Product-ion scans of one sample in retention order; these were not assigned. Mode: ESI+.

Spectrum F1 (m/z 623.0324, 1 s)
289.9452 = 7 / 331.9555 = 12 / 351.9603 = 8 / 393.9708 = 19 / 413.9776 = 12 /
415.9728 = 11 / 455.9859 = 17 / 457.9897 = 7 / 475.9958 = 18 / 477.9886 = 35 /
540.0052 = 88 / 541.0107 = 12 / 558.0151 = 24 / 623.0320 = 100

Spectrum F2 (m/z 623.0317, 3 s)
125.9928 = 7 / 289.9443 = 6 / 331.9564 = 9 / 351.9593 = 5 / 393.9712 = 18 /
413.9781 = 9 / 415.9731 = 10 / 455.9866 = 11 / 475.9933 = 21 / 477.9914 = 35 /
540.0055 = 90 / 541.0086 = 9 / 558.0173 = 25 / 623.0324 = 100

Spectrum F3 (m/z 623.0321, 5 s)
289.9427 = 4 / 331.9530 = 10 / 351.9592 = 6 / 393.9730 = 12 / 413.9764 = 9 /
415.9684 = 9 / 455.9864 = 18 / 457.9833 = 6 / 475.9904 = 12 / 477.9883 = 31 /
540.0056 = 69 / 541.0046 = 8 / 558.0159 = 25 / 623.0325 = 100

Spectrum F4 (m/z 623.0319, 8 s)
289.9430 = 7 / 290.9319 = 4 / 331.9550 = 7 / 351.9659 = 5 / 393.9702 = 15 /
413.9781 = 10 / 415.9710 = 14 / 455.9870 = 13 / 475.9956 = 13 / 477.9893 = 24 /
540.0064 = 78 / 541.0116 = 11 / 558.0148 = 23 / 623.0325 = 100

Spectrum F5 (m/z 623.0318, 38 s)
331.9552 = 6 / 351.9580 = 5 / 393.9701 = 14 / 413.9777 = 12 / 415.9734 = 15 /
455.9917 = 12 / 457.9800 = 5 / 475.9930 = 15 / 477.9896 = 31 / 478.9907 = 6 /
540.0080 = 75 / 541.0101 = 6 / 558.0159 = 28 / 623.0320 = 100

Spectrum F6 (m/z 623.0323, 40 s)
289.9413 = 6 / 331.9555 = 8 / 351.9547 = 6 / 393.9703 = 18 / 413.9794 = 11 /
415.9711 = 8 / 455.9883 = 16 / 475.9953 = 16 / 477.9902 = 23 / 540.0065 = 94 /
541.0109 = 8 / 558.0154 = 27 / 559.0199 = 4 / 623.0320 = 100

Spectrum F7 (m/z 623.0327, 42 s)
289.9455 = 5 / 331.9539 = 7 / 351.9605 = 9 / 393.9722 = 20 / 413.9749 = 10 /
415.9725 = 11 / 455.9883 = 16 / 457.9846 = 5 / 475.9944 = 22 / 477.9900 = 31 /
540.0069 = 84 / 541.0142 = 11 / 558.0160 = 23 / 623.0323 = 100

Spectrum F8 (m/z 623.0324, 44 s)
289.9428 = 6 / 331.9518 = 9 / 351.9588 = 5 / 393.9698 = 21 / 413.9782 = 13 /
415.9718 = 14 / 455.9887 = 12 / 457.9831 = 8 / 475.9913 = 16 / 477.9874 = 33 /
540.0063 = 89 / 541.0034 = 8 / 558.0178 = 32 / 623.0317 = 100

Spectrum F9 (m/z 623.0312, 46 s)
331.9542 = 7 / 351.9622 = 11 / 373.9622 = 7 / 393.9701 = 21 / 413.9775 = 11 /
415.9730 = 10 / 455.9860 = 17 / 457.9804 = 7 / 475.9924 = 18 / 477.9903 = 33 /
540.0081 = 87 / 541.0085 = 11 / 558.0184 = 31 / 623.0311 = 100

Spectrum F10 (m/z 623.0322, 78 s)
311.9443 = 5 / 329.9587 = 5 / 331.9566 = 10 / 351.9639 = 10 / 393.9720 = 17 /
413.9783 = 15 / 415.9732 = 15 / 455.9871 = 16 / 475.9953 = 20 / 477.9903 = 32 /
540.0063 = 100 / 541.0132 = 12 / 558.0188 = 31 / 623.0325 = 100

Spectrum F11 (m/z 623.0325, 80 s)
331.9542 = 9 / 351.9578 = 5 / 373.9629 = 6 / 393.9698 = 17 / 413.9772 = 12 /
415.9739 = 14 / 455.9860 = 17 / 457.9853 = 8 / 475.9939 = 18 / 477.9887 = 34 /
540.0073 = 79 / 541.0104 = 10 / 558.0157 = 29 / 623.0321 = 100

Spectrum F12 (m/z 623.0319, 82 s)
331.9560 = 11 / 351.9587 = 5 / 393.9724 = 15 / 413.9764 = 12 / 415.9732 = 10 /
455.9861 = 14 / 457.9851 = 6 / 475.9958 = 19 / 477.9900 = 30 / 478.9925 = 6 /
540.0067 = 92 / 541.0110 = 7 / 558.0178 = 29 / 623.0314 = 100

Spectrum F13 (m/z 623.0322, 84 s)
125.9918 = 7 / 291.9407 = 6 / 331.9572 = 8 / 351.9589 = 6 / 393.9699 = 18 /
413.9782 = 12 / 415.9739 = 13 / 455.9854 = 19 / 475.9956 = 20 / 477.9888 = 33 /
540.0064 = 83 / 541.0102 = 9 / 558.0170 = 30 / 623.0320 = 100

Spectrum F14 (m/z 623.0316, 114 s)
290.9281 = 4 / 331.9526 = 7 / 351.9597 = 5 / 393.9711 = 17 / 413.9759 = 13 /
415.9728 = 8 / 455.9854 = 12 / 457.9825 = 6 / 475.9935 = 14 / 477.9909 = 28 /
540.0076 = 75 / 541.0096 = 13 / 558.0189 = 20 / 623.0331 = 100

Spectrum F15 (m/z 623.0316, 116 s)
290.9286 = 7 / 331.9562 = 11 / 353.9558 = 6 / 393.9724 = 19 / 413.9769 = 15 /
415.9743 = 14 / 455.9854 = 17 / 457.9830 = 6 / 475.9937 = 19 / 477.9903 = 31 /
540.0064 = 93 / 541.0080 = 12 / 558.0162 = 29 / 623.0313 = 100

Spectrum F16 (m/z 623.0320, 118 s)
269.9379 = 6 / 331.9557 = 11 / 351.9621 = 7 / 393.9719 = 18 / 413.9774 = 14 /
415.9738 = 17 / 455.9882 = 18 / 457.9901 = 5 / 475.9948 = 25 / 477.9907 = 38 /
540.0082 = 92 / 541.0107 = 14 / 558.0170 = 28 / 623.0328 = 100

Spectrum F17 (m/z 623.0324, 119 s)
289.9444 = 5 / 331.9573 = 7 / 351.9629 = 5 / 393.9700 = 17 / 413.9799 = 9 /
415.9712 = 10 / 455.9880 = 20 / 475.9909 = 15 / 477.9885 = 34 / 478.9884 = 6 /
540.0056 = 94 / 541.0071 = 8 / 558.0168 = 28 / 623.0308 = 100

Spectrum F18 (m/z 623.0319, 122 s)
287.9483 = 6 / 331.9554 = 9 / 351.9583 = 6 / 393.9702 = 14 / 413.9755 = 13 /
415.9756 = 9 / 455.9860 = 13 / 457.9814 = 6 / 475.9922 = 20 / 477.9906 = 30 /
540.0052 = 76 / 541.0099 = 10 / 558.0157 = 27 / 623.0325 = 100

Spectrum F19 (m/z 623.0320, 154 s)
329.9588 = 5 / 331.9557 = 7 / 333.9517 = 5 / 393.9705 = 18 / 413.9779 = 12 /
415.9742 = 9 / 455.9875 = 21 / 457.9852 = 5 / 475.9936 = 14 / 477.9875 = 34 /
540.0070 = 79 / 541.0052 = 8 / 558.0182 = 21 / 623.0333 = 100

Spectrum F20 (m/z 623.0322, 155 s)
289.9503 = 4 / 331.9552 = 10 / 351.9612 = 8 / 393.9707 = 17 / 395.9649 = 5 /
413.9750 = 9 / 415.9717 = 9 / 455.9854 = 12 / 475.9945 = 16 / 477.9896 = 26 /
540.0046 = 77 / 541.0095 = 10 / 558.0181 = 26 / 623.0326 = 100

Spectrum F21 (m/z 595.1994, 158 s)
151.0395 = 4 / 159.0635 = 100 / 160.0672 = 6 / 173.0220 = 46 / 174.0249 = 3 /
191.0319 = 3 / 309.0954 = 34 / 310.0984 = 5 / 311.1086 = 2 / 361.0508 = 3

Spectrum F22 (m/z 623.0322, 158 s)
331.9551 = 8 / 351.9626 = 7 / 393.9699 = 15 / 413.9796 = 8 / 415.9755 = 6 /
455.9884 = 12 / 457.9831 = 5 / 475.9939 = 16 / 477.9886 = 29 / 478.9839 = 5 /
540.0056 = 74 / 541.0096 = 11 / 558.0179 = 26 / 623.0323 = 100

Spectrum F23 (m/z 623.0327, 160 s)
289.9454 = 6 / 331.9534 = 7 / 351.9610 = 6 / 393.9709 = 17 / 413.9763 = 8 /
415.9728 = 12 / 455.9884 = 18 / 475.9934 = 15 / 477.9915 = 31 / 540.0076 = 82 /
541.0094 = 9 / 558.0164 = 27 / 559.0194 = 5 / 623.0320 = 100

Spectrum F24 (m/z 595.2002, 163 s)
151.0394 = 3 / 159.0631 = 100 / 160.0652 = 7 / 173.0216 = 15 / 191.0333 = 3 /
281.0342 = 3 / 281.0960 = 2 / 295.1171 = 6 / 309.0975 = 21 / 309.1312 = 8 /
311.1068 = 3 / 323.1413 = 3 / 325.1236 = 3 / 337.1010 = 3

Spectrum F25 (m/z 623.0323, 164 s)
289.9457 = 5 / 331.9542 = 6 / 351.9625 = 6 / 393.9712 = 16 / 413.9777 = 13 /
415.9761 = 10 / 455.9859 = 17 / 457.9859 = 7 / 475.9963 = 16 / 477.9916 = 26 /
540.0062 = 74 / 541.0072 = 10 / 558.0176 = 24 / 623.0341 = 100

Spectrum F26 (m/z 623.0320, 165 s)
331.9543 = 10 / 351.9616 = 8 / 373.9634 = 4 / 393.9715 = 15 / 413.9747 = 9 /
415.9723 = 13 / 455.9886 = 12 / 457.9825 = 6 / 475.9956 = 19 / 477.9900 = 26 /
540.0059 = 71 / 541.0071 = 7 / 558.0188 = 26 / 623.0315 = 100

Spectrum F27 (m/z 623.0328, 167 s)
290.9271 = 7 / 331.9558 = 11 / 351.9588 = 7 / 393.9697 = 16 / 413.9786 = 11 /
415.9742 = 10 / 455.9890 = 17 / 475.9930 = 16 / 477.9923 = 30 / 478.9871 = 6 /
540.0063 = 87 / 541.0137 = 11 / 558.0153 = 28 / 623.0332 = 100

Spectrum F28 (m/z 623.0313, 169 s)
331.9556 = 5 / 333.9523 = 5 / 341.1555 = 5 / 351.9632 = 7 / 393.9723 = 12 /
413.9783 = 9 / 415.9718 = 11 / 455.9910 = 10 / 475.9928 = 16 / 477.9898 = 29 /
540.0067 = 75 / 541.0096 = 14 / 558.0152 = 30 / 623.0331 = 100

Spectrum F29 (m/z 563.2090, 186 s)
143.0683 = 100 / 151.0397 = 19 / 173.0213 = 76 / 174.0257 = 5 / 191.0333 = 8 /
267.0429 = 5 / 293.0605 = 6 / 293.1275 = 69 / 293.1729 = 6 / 294.1302 = 13 /
295.1170 = 13 / 295.1524 = 9 / 311.1804 = 5 / 361.0497 = 12

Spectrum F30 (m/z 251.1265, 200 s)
107.0501 = 40 / 111.0449 = 37 / 113.0601 = 57 / 123.0806 = 88 / 132.0425 = 44 /
132.0826 = 38 / 138.9867 = 45 / 140.0460 = 36 / 149.1346 = 43 / 161.0968 = 42 /
174.0914 = 42 / 194.1013 = 41 / 195.0984 = 60 / 251.1304 = 100

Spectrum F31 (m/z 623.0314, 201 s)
289.9407 = 6 / 331.9552 = 6 / 351.9605 = 7 / 373.9671 = 6 / 393.9724 = 19 /
413.9796 = 13 / 415.9744 = 14 / 455.9888 = 12 / 475.9967 = 10 / 477.9900 = 23 /
540.0069 = 82 / 541.0067 = 9 / 558.0157 = 35 / 623.0327 = 100

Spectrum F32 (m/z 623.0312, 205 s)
331.9535 = 8 / 351.9626 = 6 / 393.9693 = 15 / 413.9806 = 11 / 415.9684 = 8 /
455.9877 = 15 / 457.9886 = 5 / 475.9934 = 18 / 477.9897 = 37 / 540.0054 = 77 /
541.0162 = 7 / 558.0167 = 20 / 620.3487 = 9 / 623.0314 = 100

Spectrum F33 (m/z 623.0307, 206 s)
289.9441 = 6 / 323.1473 = 9 / 351.9615 = 11 / 353.9592 = 8 / 393.9728 = 16 /
413.9777 = 12 / 415.9747 = 12 / 455.9906 = 13 / 475.9955 = 21 / 477.9874 = 36 /
540.0075 = 84 / 541.0127 = 13 / 558.0189 = 26 / 623.0335 = 100

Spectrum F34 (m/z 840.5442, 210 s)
100.1126 = 21 / 185.1649 = 6 / 213.1597 = 8 / 256.1618 = 3 / 340.2603 = 100 /
341.2638 = 20 / 342.2662 = 2

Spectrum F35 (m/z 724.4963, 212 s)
100.1121 = 29 / 185.1658 = 12 / 186.1698 = 2 / 209.0786 = 3 / 213.1599 = 20 /
214.1630 = 2 / 256.1677 = 4 / 340.2601 = 100 / 341.2632 = 19 / 342.2724 = 2 /
353.1627 = 3 / 383.2644 = 3 / 397.1835 = 3

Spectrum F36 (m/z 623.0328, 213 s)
269.9388 = 5 / 290.9258 = 4 / 331.9544 = 5 / 393.9724 = 17 / 395.9661 = 5 /
413.9767 = 11 / 415.9758 = 12 / 455.9884 = 13 / 475.9949 = 16 / 477.9875 = 27 /
540.0048 = 83 / 541.0085 = 12 / 558.0172 = 31 / 623.0325 = 100

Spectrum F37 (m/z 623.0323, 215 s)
209.0782 = 7 / 293.1745 = 9 / 331.9529 = 8 / 351.9587 = 8 / 393.9696 = 12 /
413.9741 = 8 / 415.9717 = 13 / 455.9867 = 19 / 475.9915 = 22 / 477.9893 = 28 /
540.0067 = 79 / 541.0166 = 8 / 558.0187 = 26 / 623.0318 = 100

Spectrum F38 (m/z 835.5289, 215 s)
100.1130 = 23 / 156.1027 = 3 / 185.1652 = 10 / 213.1610 = 10 / 227.1753 = 9 /
256.1675 = 2 / 340.2605 = 100 / 341.2639 = 22 / 342.2639 = 2 / 451.2939 = 2 /
562.3133 = 5 / 563.3149 = 3 / 578.2915 = 3 / 594.2686 = 2

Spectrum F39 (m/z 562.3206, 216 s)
151.0403 = 4 / 264.1335 = 8 / 265.1136 = 4 / 318.1806 = 7 / 359.2041 = 4 /
364.1863 = 20 / 389.2167 = 17 / 429.2842 = 44 / 430.2867 = 10 / 473.2739 = 100 /
474.2777 = 26 / 475.2764 = 4 / 491.2817 = 6 / 562.3214 = 39

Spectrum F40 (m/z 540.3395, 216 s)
72.0823 = 35 / 100.1126 = 100 / 101.1141 = 5 / 123.0400 = 4 / 197.1290 = 74 /
223.0920 = 5 / 225.1227 = 11 / 296.1974 = 83 / 297.2001 = 15 / 324.1928 = 39 /
325.1945 = 8 / 451.2928 = 79 / 452.2947 = 20 / 453.2970 = 5

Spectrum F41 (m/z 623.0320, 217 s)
137.0571 = 5 / 209.0789 = 6 / 331.9560 = 9 / 351.9593 = 6 / 393.9716 = 16 /
413.9811 = 15 / 415.9718 = 10 / 455.9886 = 15 / 475.9958 = 24 / 477.9868 = 28 /
540.0076 = 86 / 541.0091 = 8 / 558.0154 = 24 / 623.0311 = 100

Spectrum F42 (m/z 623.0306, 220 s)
123.0429 = 7 / 181.0845 = 7 / 293.1726 = 11 / 331.9541 = 11 / 393.9718 = 16 /
413.9733 = 9 / 415.9734 = 9 / 455.9854 = 14 / 475.9925 = 23 / 477.9943 = 30 /
540.0044 = 84 / 541.0074 = 9 / 558.0129 = 25 / 623.0309 = 100

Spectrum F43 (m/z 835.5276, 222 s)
100.1122 = 84 / 156.1033 = 45 / 157.1329 = 88 / 185.1301 = 92 / 227.1769 = 47 /
256.1663 = 69 / 257.1714 = 23 / 312.2306 = 100 / 435.2590 = 28 / 578.3583 = 28 /
746.4827 = 58 / 747.4847 = 40 / 833.5112 = 26 / 835.5282 = 24

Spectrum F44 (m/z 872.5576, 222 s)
209.0786 = 5 / 234.1623 = 5 / 262.1570 = 5 / 333.2295 = 8 / 361.2244 = 63 /
362.2256 = 8 / 364.1863 = 4 / 483.2244 = 4 / 488.3234 = 100 / 489.3270 = 40 /
490.3342 = 6 / 743.4821 = 5 / 744.4779 = 5 / 872.5610 = 6

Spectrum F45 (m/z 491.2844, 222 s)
123.0411 = 3 / 123.0803 = 5 / 151.0402 = 7 / 152.0321 = 3 / 165.0531 = 3 /
219.1098 = 3 / 237.1098 = 3 / 255.1157 = 4 / 265.1166 = 31 / 267.1196 = 3 /
364.1855 = 100 / 365.1876 = 14 / 366.1891 = 3 / 491.2870 = 8

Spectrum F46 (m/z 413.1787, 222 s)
97.0638 = 37 / 123.0423 = 27 / 137.0599 = 34 / 139.0714 = 26 / 151.0405 = 38 /
169.0830 = 28 / 181.0839 = 34 / 193.0815 = 34 / 197.0760 = 30 / 209.0793 = 100 /
223.0953 = 91 / 224.0980 = 36 / 286.1160 = 26 / 381.1909 = 42

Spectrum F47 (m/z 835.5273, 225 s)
100.1125 = 42 / 101.1163 = 5 / 123.0434 = 7 / 151.0839 = 4 / 209.0794 = 5 /
256.1665 = 100 / 257.1672 = 13 / 283.1161 = 5 / 459.2221 = 5 / 580.3787 = 6 /
581.3711 = 6 / 690.4166 = 21 / 691.4239 = 10 / 835.5328 = 18

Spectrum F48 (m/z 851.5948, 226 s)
100.1122 = 12 / 123.0408 = 4 / 209.0778 = 4 / 213.1985 = 14 / 223.0932 = 4 /
241.1912 = 14 / 295.1519 = 4 / 340.2618 = 41 / 341.2639 = 8 / 401.1835 = 4 /
459.2228 = 4 / 467.3589 = 100 / 468.3652 = 31 / 469.3588 = 4

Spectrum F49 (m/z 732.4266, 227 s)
123.0406 = 6 / 137.0598 = 7 / 164.0814 = 3 / 211.0937 = 3 / 283.1142 = 3 /
329.1594 = 3 / 367.1894 = 3 / 369.1910 = 3 / 413.1812 = 4 / 459.2590 = 5 /
605.3260 = 100 / 606.3282 = 27 / 607.3276 = 4 / 732.4277 = 79

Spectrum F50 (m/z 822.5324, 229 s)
100.1127 = 28 / 101.1158 = 2 / 185.1658 = 9 / 213.1607 = 10 / 256.1665 = 4 /
340.2606 = 100 / 341.2634 = 22 / 342.2673 = 2

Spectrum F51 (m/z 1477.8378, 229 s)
129.0564 = 9 / 147.0623 = 9 / 253.1958 = 17 / 271.2099 = 15 / 431.3156 = 10 /
579.3192 = 11 / 580.3219 = 10 / 593.3683 = 8 / 594.3698 = 6 / 721.4157 = 40 /
722.4290 = 19 / 739.4293 = 100 / 740.4305 = 33 / 741.4236 = 10

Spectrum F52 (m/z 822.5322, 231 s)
100.1124 = 39 / 185.1658 = 11 / 209.0815 = 3 / 213.1238 = 3 / 213.1609 = 11 /
256.1660 = 9 / 296.1969 = 5 / 324.1937 = 6 / 340.2598 = 100 / 341.2640 = 25 /
342.2666 = 3 / 439.2880 = 6 / 451.2930 = 27 / 452.2955 = 7

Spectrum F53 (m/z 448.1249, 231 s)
123.0806 = 4 / 132.0452 = 14 / 149.0966 = 4 / 150.0572 = 10 / 151.0393 = 100 /
152.0416 = 9 / 153.0895 = 4 / 155.1042 = 3 / 197.1296 = 4 / 207.0991 = 3 /
235.1281 = 3 / 252.0854 = 3 / 253.0707 = 20 / 254.0770 = 4

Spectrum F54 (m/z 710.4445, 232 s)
72.0824 = 10 / 100.1130 = 36 / 123.0422 = 5 / 137.0579 = 4 / 193.0838 = 4 /
197.1285 = 9 / 223.0975 = 4 / 296.1969 = 31 / 297.2007 = 5 / 324.1915 = 25 /
325.1946 = 5 / 396.2154 = 5 / 451.2932 = 100 / 452.2952 = 20

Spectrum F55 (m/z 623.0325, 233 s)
123.0406 = 7 / 239.1375 = 8 / 331.9563 = 9 / 351.9639 = 6 / 393.9706 = 14 /
413.9801 = 9 / 415.9671 = 10 / 455.9886 = 14 / 475.9920 = 19 / 477.9895 = 26 /
540.0059 = 70 / 541.0027 = 10 / 558.0168 = 27 / 623.0325 = 100

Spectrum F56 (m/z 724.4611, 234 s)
72.0821 = 8 / 100.1129 = 26 / 197.1291 = 6 / 225.1248 = 2 / 296.1982 = 29 /
297.2013 = 5 / 324.1932 = 27 / 325.1962 = 5 / 451.2929 = 100 / 452.2962 = 26 /
453.2986 = 4

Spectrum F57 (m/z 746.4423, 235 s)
473.2748 = 3 / 619.3424 = 100 / 620.3466 = 34 / 621.3499 = 7 / 746.4424 = 76

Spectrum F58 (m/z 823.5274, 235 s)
72.0814 = 3 / 100.1128 = 28 / 213.1245 = 22 / 296.1978 = 20 / 310.1796 = 3 /
312.1939 = 12 / 324.1941 = 21 / 325.1994 = 3 / 437.2762 = 9 / 439.2932 = 58 /
440.2941 = 17 / 441.2978 = 3 / 451.2933 = 100 / 452.2958 = 25

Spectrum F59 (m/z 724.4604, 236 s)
72.0822 = 11 / 100.1127 = 35 / 101.1172 = 2 / 197.1295 = 9 / 225.1238 = 5 /
255.2126 = 4 / 296.1972 = 35 / 297.2018 = 6 / 324.1927 = 27 / 325.1960 = 4 /
398.2292 = 2 / 451.2926 = 100 / 452.2964 = 28 / 453.3001 = 6

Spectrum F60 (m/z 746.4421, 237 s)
123.0426 = 7 / 137.0573 = 8 / 181.0814 = 6 / 195.1008 = 4 / 209.0800 = 8 /
255.1248 = 5 / 295.1472 = 4 / 313.1761 = 5 / 369.1902 = 5 / 385.1827 = 7 /
398.2278 = 5 / 619.3428 = 100 / 620.3514 = 40 / 746.4427 = 93

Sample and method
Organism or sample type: Pyrenochaeta gentianicola
MS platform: impact HD
Preparation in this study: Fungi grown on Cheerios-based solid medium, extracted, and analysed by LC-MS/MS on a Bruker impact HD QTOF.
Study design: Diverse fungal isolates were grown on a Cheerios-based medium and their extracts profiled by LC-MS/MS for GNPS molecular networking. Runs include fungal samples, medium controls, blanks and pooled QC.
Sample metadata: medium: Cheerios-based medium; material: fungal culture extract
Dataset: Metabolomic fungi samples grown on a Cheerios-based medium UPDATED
